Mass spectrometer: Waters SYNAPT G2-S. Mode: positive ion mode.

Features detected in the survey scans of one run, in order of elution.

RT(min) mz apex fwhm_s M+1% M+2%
6.75 459.220 3.8e4 25 - -
6.75 295.152 3.6e4 17 - -
6.75 344.243 2.7e4 16 - -
6.75 204.087 2.2e4 21 - -
6.75 221.154 5.9e3 63 - -
6.75 279.158 5.4e3 46 - -
6.75 393.224 4.0e3 66 33 -
6.81 314.233 1.5e6 12 16 -
6.81 255.159 5.2e4 12 - -
6.81 355.263 3.9e4 16 24 -
6.81 342.173 3.3e4 24 - -
6.81 149.097 1.1e4 16 - -
6.81 373.273 9.0e3 16 - -
6.81 153.128 7.6e3 21 - -
6.81 299.198 7.5e3 16 - -
6.81 451.157 6.8e3 34 - -
6.81 277.141 6.3e3 16 - -
6.81 175.112 4.0e3 53 - -
6.81 392.217 3.8e3 25 - -
6.89 358.259 5.4e5 13 18 -
6.89 453.173 8.7e4 17 - -
6.89 237.149 7.6e4 17 - -
6.89 357.279 2.1e4 21 - -
6.89 219.175 1.5e4 12 - -
6.89 319.191 1.4e4 21 - -
6.89 487.230 1.2e4 21 - -
6.89 425.215 9.7e3 13 - -
6.89 435.199 8.5e3 21 - -
6.89 301.180 6.9e3 17 - -
6.89 274.184 6.7e3 21 - -
6.89 359.183 6.1e3 25 - -
6.89 165.092 5.9e3 21 - -
6.89 495.222 5.8e3 24 - -
6.89 363.178 5.1e3 17 - -
6.89 353.193 4.6e3 46 - -
6.89 321.168 4.2e3 54 - -
6.89 147.117 4.1e3 92 - -
6.95 535.287 6.5e4 21 - -
6.95 441.209 4.3e4 17 22 10
6.95 414.300 3.5e4 17 26 -
